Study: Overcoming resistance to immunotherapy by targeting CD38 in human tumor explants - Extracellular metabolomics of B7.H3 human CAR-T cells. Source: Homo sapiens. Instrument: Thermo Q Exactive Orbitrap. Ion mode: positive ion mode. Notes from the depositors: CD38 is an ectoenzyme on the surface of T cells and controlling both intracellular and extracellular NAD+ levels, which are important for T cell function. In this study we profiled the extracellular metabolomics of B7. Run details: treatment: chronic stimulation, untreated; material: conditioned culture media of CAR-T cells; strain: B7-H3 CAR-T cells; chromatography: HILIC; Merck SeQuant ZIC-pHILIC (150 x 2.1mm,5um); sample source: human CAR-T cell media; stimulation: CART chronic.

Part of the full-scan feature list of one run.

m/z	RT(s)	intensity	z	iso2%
159.077	398	6.7e5	-	-
302.152	398	5.9e5	-	-
113.048	398	4.9e5	-	-
348.066	399	5.4e5	-	-
224.113	399	3.5e5	-	-
232.082	399	3.0e5	-	-
112.055	399	2.8e5	-	-
239.139	400	2.1e6	1	-
171.149	400	4.2e5	-	-
155.107	400	3.4e5	-	-
205.132	400	2.8e5	-	-
171.077	401	1.3e6	-	-
228.196	401	9.7e5	-	-
160.097	401	9.3e5	-	-
166.108	401	5.6e5	-	-
168.138	401	4.3e5	-	-
109.101	401	4.2e5	-	-
153.066	401	4.1e5	-	-
119.082	401	3.2e5	-	-
214.091	402	9.2e5	-	-
269.124	402	7.8e5	1	-
261.121	402	5.0e5	-	-
178.108	402	4.9e5	-	-
222.088	402	4.2e5	-	-
286.105	402	4.1e5	-	-
232.108	402	3.8e5	-	-
160.061	402	2.8e5	-	-
177.087	403	9.1e5	-	-
185.092	403	7.7e5	-	-
154.086	405	4.9e5	-	-
95.060	405	3.6e5	-	-
111.055	405	3.5e5	-	-
172.133	406	2.3e6	1	-
114.091	406	1.6e6	-	-
144.982	406	1.1e6	-	-
276.090	406	7.1e5	-	-
145.072	406	4.6e5	-	-
176.092	407	3.0e6	-	-
186.160	407	1.2e6	-	-
236.055	407	5.5e5	-	-
243.060	407	4.7e5	-	-
133.072	407	3.5e5	-	-
102.091	407	3.3e5	-	-
234.077	408	1.5e6	1	-
237.087	408	1.0e6	-	-
174.039	408	7.7e5	-	-
134.081	408	7.0e5	-	-
200.053	408	4.9e5	-	-
166.098	408	3.6e5	-	-
203.103	409	1.3e6	1	70
263.076	409	7.0e5	-	-
146.045	409	5.1e5	-	-
86.060	409	5.0e5	-	-
295.104	409	4.8e5	-	-
267.059	409	4.4e5	-	-
245.066	409	3.0e5	-	-
158.154	410	1.8e6	1	-
267.145	413	5.2e5	-	-
104.074	414	3.2e5	-	-
158.081	416	2.8e6	1	-
74.024	416	1.5e6	-	-
203.139	416	1.1e6	1	-
199.058	416	4.1e5	-	-
84.081	416	2.9e5	-	-
158.118	417	2.2e6	1	-
162.113	417	8.8e5	-	-
129.102	417	5.5e5	-	-
337.102	417	3.3e5	1	-
125.107	417	2.8e5	-	-
116.107	419	7.8e5	-	-
156.077	420	1.0e6	-	-
333.090	420	5.4e5	-	-
168.077	421	1.7e6	1	-
146.981	421	5.4e5	-	-
687.215	421	4.9e5	1	-
144.102	422	1.0e6	-	-
214.083	422	5.6e5	-	-
225.135	422	4.2e5	-	-
413.142	422	4.1e5	-	-
206.078	422	2.8e5	-	-
328.160	423	5.9e5	-	-
219.098	424	1.2e6	-	-
227.103	424	1.1e6	1	-
107.967	424	8.4e5	-	-
313.139	424	6.7e5	-	-
356.218	424	6.7e5	-	-
181.029	424	4.6e5	-	-
241.080	424	4.2e5	-	-
167.049	424	3.4e5	-	-
196.004	424	3.2e5	-	-
367.150	425	2.4e6	1	-
165.051	425	1.9e6	-	-
244.118	425	1.1e6	-	-
201.040	425	7.8e5	-	-
258.991	425	5.9e5	-	-
155.082	425	5.6e5	-	-
181.053	425	5.4e5	-	-
234.134	425	5.2e5	-	-
331.064	425	4.5e5	-	-
344.182	425	3.2e5	-	-
349.140	425	3.0e5	-	-
239.106	427	2.9e6	1	7
77.091	427	2.8e6	-	-
201.074	427	3.6e5	-	-
410.016	427	2.9e5	-	-
302.121	428	2.1e6	1	-
325.038	428	1.1e6	-	-
216.123	428	9.2e5	-	-
398.141	428	7.1e5	-	-
253.067	428	5.5e5	-	-
142.134	428	4.7e5	-	-
145.097	428	4.3e5	-	-
73.085	429	2.8e6	-	-
123.055	429	1.4e6	-	-
143.082	429	1.4e6	-	-
303.056	429	1.1e6	-	-
261.088	429	7.8e5	-	-
410.104	429	6.9e5	-	-
144.066	429	6.4e5	-	-
259.092	429	6.4e5	-	-
384.113	429	5.6e5	-	-
311.147	429	5.0e5	-	-
242.114	429	4.8e5	-	-
180.066	429	4.7e5	-	-
215.040	429	4.6e5	-	-
341.083	429	3.9e5	-	-
369.112	429	3.4e5	-	-
406.244	429	3.2e5	-	-
322.088	429	2.9e5	-	-
247.092	429	2.9e5	-	-
118.090	430	2.8e6	-	-
171.090	430	2.3e6	-	-
141.066	430	2.3e6	-	-
119.016	430	2.1e6	-	-
192.075	430	2.0e6	-	-
295.129	430	1.5e6	-	-
84.044	430	1.1e6	-	-
171.077	430	1.1e6	-	-
198.076	430	9.8e5	-	-
109.076	430	9.8e5	-	-
126.103	430	8.4e5	-	-
198.088	430	7.6e5	-	-
289.090	430	7.3e5	-	-
231.111	430	5.7e5	-	-
152.032	430	5.5e5	-	-
307.115	430	4.7e5	-	-
136.043	430	4.4e5	-	-
272.135	430	4.2e5	-	-
347.091	430	4.2e5	-	-
192.087	430	3.7e5	-	-
182.093	430	3.5e5	-	-
284.134	430	3.1e5	-	-
266.102	430	3.0e5	-	-
200.128	430	2.8e5	-	-
70.065	431	3.2e6	-	-
129.066	431	1.2e6	-	-
395.097	431	1.1e6	-	-
125.071	431	9.7e5	-	-
147.077	431	9.6e5	-	-
118.071	431	9.3e5	-	-
118.080	431	9.0e5	-	-
283.117	431	8.5e5	-	-
118.100	431	7.9e5	-	-
201.087	431	5.6e5	-	-
118.051	431	5.6e5	-	-
73.078	431	4.9e5	-	-
344.134	431	4.7e5	-	-
184.072	431	4.7e5	-	-
286.033	431	4.5e5	-	-
353.118	431	4.5e5	-	-
397.093	431	4.0e5	-	-
258.108	431	3.9e5	-	-
392.288	431	3.5e5	-	-
332.078	431	3.5e5	-	-
174.087	431	3.4e5	-	-
607.102	431	2.9e5	-	-
180.069	432	2.1e6	-	-
163.042	432	1.7e6	-	-
157.061	432	1.4e6	-	-
267.123	432	1.0e6	-	-
227.114	432	5.4e5	-	-
170.152	432	4.6e5	-	-
154.050	432	3.8e5	-	-
236.998	432	3.5e5	-	-
174.113	432	3.5e5	-	-
159.113	434	2.5e6	-	-
96.081	434	2.0e6	-	-
119.084	434	2.0e6	-	-
170.118	434	1.5e6	-	-
123.097	434	8.5e5	-	-
80.050	434	5.9e5	-	-
132.066	434	4.2e5	-	-
96.068	434	3.5e5	-	-
199.072	434	3.4e5	-	-
156.102	435	3.2e6	-	-
194.048	435	9.8e5	-	-
216.098	435	6.2e5	-	-
402.212	435	5.5e5	-	-
400.197	435	3.9e5	-	-
246.153	435	3.6e5	-	-
217.082	436	1.6e6	-	-
300.105	436	1.6e6	-	-
242.102	436	9.9e5	-	-
232.118	436	9.8e5	-	-
382.097	436	7.2e5	-	-
336.176	436	4.6e5	-	-
200.201	436	2.8e5	-	-
194.067	436	2.8e5	-	-
245.124	437	2.3e6	-	-
127.050	437	2.0e6	-	-
354.202	437	4.6e5	-	-
264.098	437	4.5e5	-	-
245.150	438	2.2e6	-	-
117.077	438	1.3e6	-	-
304.120	438	5.3e5	-	-
198.113	439	5.9e5	-	-
214.108	439	4.6e5	-	-
146.118	439	4.4e5	-	-
220.108	439	3.9e5	-	-
142.086	439	3.5e5	-	-
310.113	440	8.3e5	-	-
221.092	440	7.0e5	-	-
187.108	440	5.4e5	-	-
186.149	440	5.4e5	-	-
160.035	442	1.4e6	-	-
231.134	442	1.2e6	-	-
332.095	442	6.5e5	-	-
121.088	442	5.7e5	-	-
75.076	443	2.8e6	-	-
138.053	443	5.2e5	-	-
124.089	443	3.6e5	-	-
116.064	445	3.1e6	-	-
116.057	445	2.0e6	-	-
116.086	445	1.7e6	-	-
231.076	445	5.7e5	-	-
119.078	446	5.3e5	-	-
116.084	447	2.5e6	-	-
116.055	447	1.3e6	-	-
381.137	447	5.8e5	-	-
116.063	448	1.8e6	-	-
160.097	448	6.2e5	-	-
211.105	450	5.3e5	-	-
116.039	452	1.4e6	-	-
327.158	452	1.0e6	-	-
169.061	452	3.4e5	-	-
378.140	453	1.8e6	1	-
184.061	453	7.7e5	-	-
269.074	453	5.0e5	-	-
255.134	453	3.1e5	-	-
264.098	453	3.0e5	-	-
170.129	454	1.3e6	-	-
257.125	454	8.8e5	-	-
182.015	454	7.9e5	-	-
143.082	454	7.3e5	-	-
126.092	454	4.9e5	-	-
160.108	454	4.9e5	-	-
77.039	454	3.9e5	-	-
142.134	454	3.8e5	-	-
577.125	455	3.1e6	-	-
182.090	455	2.5e6	-	-
72.081	455	1.9e6	-	-
285.058	455	1.1e6	-	-
165.062	455	6.9e5	-	-
246.069	455	6.0e5	-	-
173.082	455	5.2e5	-	-
228.098	455	4.4e5	-	-
613.085	455	4.2e5	-	-
366.116	457	1.3e6	1	-
164.071	457	7.6e5	-	-
288.203	457	4.7e5	-	-
109.065	457	4.3e5	-	-
204.135	457	3.4e5	-	-
281.113	457	3.4e5	-	-
101.069	457	3.4e5	-	-
183.079	458	2.2e6	-	-
223.108	458	2.0e6	-	-
226.045	458	1.8e6	1	-
256.093	458	1.3e6	-	-
107.049	458	9.3e5	-	-
95.049	458	8.2e5	-	-
184.072	458	7.0e5	-	-
260.059	458	5.1e5	-	-
416.095	458	4.9e5	-	-
113.035	458	3.7e5	-	-
261.061	458	3.5e5	-	-
173.129	458	3.4e5	-	-
277.089	458	3.4e5	-	-
204.063	458	3.1e5	-	-
144.081	458	2.9e5	-	-
597.112	459	3.0e6	1	15
191.105	459	2.2e6	-	-
137.060	459	2.1e6	-	-
127.076	459	1.5e6	-	-
206.081	459	9.5e5	-	-
103.054	459	8.5e5	-	-
160.076	459	5.6e5	-	-
171.077	459	4.5e5	-	-
153.066	459	4.2e5	-	-
273.090	459	3.8e5	-	-
219.134	459	3.8e5	-	-
182.092	460	2.5e6	-	-
444.150	460	2.4e6	1	-
126.103	460	1.7e6	-	-
156.074	460	1.6e6	-	-
91.054	460	1.4e6	-	-
115.039	460	1.3e6	-	-
182.017	460	9.8e5	-	-
578.129	460	9.0e5	-	-
367.050	460	8.1e5	-	-
144.096	460	7.3e5	-	-
165.063	460	6.4e5	-	-
182.054	460	6.1e5	-	-
289.073	460	3.6e5	-	-
191.111	460	3.3e5	-	-
140.068	460	3.0e5	-	-
171.090	461	1.4e6	-	-
136.070	461	7.1e5	-	-
165.049	461	7.0e5	-	-
187.144	461	4.8e5	-	-
674.306	461	3.9e5	-	-
172.060	461	3.6e5	-	-
100.076	462	1.2e6	-	-
189.087	462	7.8e5	-	-
188.071	462	6.3e5	-	-
109.076	462	4.2e5	-	-
619.093	462	4.2e5	-	-
207.124	462	3.6e5	-	-
154.050	462	3.1e5	-	-
273.108	463	1.1e6	-	-
268.093	463	4.0e5	-	-
126.066	463	3.2e5	-	-
200.201	463	3.1e5	-	-
226.180	463	2.8e5	-	-
300.123	465	6.4e5	-	-
288.134	465	2.9e5	-	-
152.047	466	6.6e5	-	-
112.051	466	2.9e5	-	-
133.061	467	2.7e6	-	-
115.050	467	2.2e6	-	-
194.085	467	1.1e6	-	-
146.980	467	5.7e5	-	-
168.138	467	5.6e5	-	-
187.071	467	5.1e5	-	-
202.180	467	4.6e5	-	-
170.100	467	3.9e5	-	-
420.213	467	3.4e5	-	-
172.133	468	2.3e6	-	-
190.108	468	1.9e6	-	-
144.982	468	1.2e6	-	-
90.055	468	9.8e5	-	-
162.124	468	5.2e5	-	-
205.097	468	3.6e5	-	-
279.159	468	3.4e5	-	-
161.092	469	3.2e6	1	-
228.196	469	9.2e5	-	-
155.107	469	5.3e5	-	-
112.112	469	4.2e5	-	-
180.069	469	3.3e5	-	-
280.118	469	2.9e5	-	-
144.066	470	1.3e6	-	-
102.091	470	6.0e5	-	-
206.045	470	4.0e5	-	-
260.197	470	3.7e5	-	-
220.101	470	2.9e5	-	-
327.127	472	1.5e6	-	-
163.110	472	1.4e6	-	-
247.129	472	6.4e5	-	-
187.225	472	4.4e5	-	-
114.091	473	2.8e6	-	-
198.076	473	1.2e6	-	-
236.014	473	1.2e6	-	-
251.075	473	1.1e6	-	-
350.162	473	1.0e6	-	-
204.160	473	7.2e5	-	-
717.823	473	7.0e5	2	-
206.102	473	6.2e5	-	-
128.107	473	5.5e5	-	-
263.124	473	5.2e5	-	-
308.113	473	4.2e5	-	-
307.066	473	3.9e5	-	-
153.041	473	3.2e5	-	-
152.071	473	3.1e5	-	-
251.988	473	3.1e5	-	-
211.144	473	2.8e5	-	-
219.098	474	3.3e6	-	-
229.093	474	1.0e6	-	-
233.113	474	6.9e5	-	-
257.027	474	5.6e5	-	-
212.067	474	5.5e5	-	-
532.184	474	4.3e5	-	-
141.066	474	3.6e5	-	-
726.336	474	3.6e5	-	-
456.116	474	3.1e5	-	-
267.049	474	2.9e5	-	-
162.118	475	1.7e6	-	-
202.071	475	6.0e5	-	-
573.054	476	5.1e5	-	-
244.079	477	9.4e5	-	-
261.121	477	6.8e5	-	-
89.035	477	6.5e5	-	-
